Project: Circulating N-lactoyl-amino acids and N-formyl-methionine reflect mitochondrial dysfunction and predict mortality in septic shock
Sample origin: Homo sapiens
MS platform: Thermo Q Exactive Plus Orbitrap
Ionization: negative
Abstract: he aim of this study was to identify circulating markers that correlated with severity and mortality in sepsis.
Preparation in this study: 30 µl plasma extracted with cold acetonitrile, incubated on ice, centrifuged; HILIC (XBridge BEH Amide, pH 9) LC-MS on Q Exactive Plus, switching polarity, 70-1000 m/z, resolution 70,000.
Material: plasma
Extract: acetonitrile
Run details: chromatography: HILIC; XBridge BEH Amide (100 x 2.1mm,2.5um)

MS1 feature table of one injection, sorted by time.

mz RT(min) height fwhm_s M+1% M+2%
155.027 3.22 6.8e4 7 - -
200.056 3.22 6.3e4 7 - -
96.922 3.24 8.5e5 7 - -
214.028 3.24 6.0e5 9 - -
98.967 3.24 4.5e5 13 - -
122.976 3.24 4.2e5 14 - -
208.845 3.24 3.9e5 10 - -
257.078 3.24 2.8e5 8 - -
280.036 3.24 2.5e5 6 - -
286.772 3.24 2.0e5 10 - -
197.032 3.24 2.0e5 10 - -
216.025 3.24 1.9e5 8 - -
431.122 3.24 1.8e5 12 - -
255.088 3.24 1.6e5 10 - -
313.057 3.24 1.6e5 10 - -
226.816 3.24 1.5e5 10 - -
281.115 3.24 1.3e5 8 - -
346.098 3.24 1.2e5 5 - -
344.730 3.24 1.2e5 10 - -
168.858 3.24 1.1e5 14 - -
110.025 3.24 1.0e5 14 - -
262.620 3.24 8.6e4 16 - -
122.025 3.24 8.0e4 8 - -
125.900 3.24 7.6e4 19 - -
231.028 3.24 7.5e4 12 - -
241.078 3.24 7.2e4 6 - -
481.185 3.26 1.3e6 9 23 -
199.805 3.26 1.2e6 5 - -
160.842 3.26 1.1e6 9 - -
389.137 3.26 6.1e5 9 22 26
211.061 3.26 5.9e5 9 - -
113.049 3.26 5.5e5 9 - -
210.842 3.26 5.2e5 10 - -
270.798 3.26 4.5e5 12 - -
453.177 3.26 4.4e5 9 25 -
186.041 3.26 4.3e5 10 - -
134.061 3.26 3.9e5 9 - -
293.997 3.26 3.0e5 10 - -
284.775 3.26 2.8e5 10 - -
437.159 3.26 2.7e5 9 - -
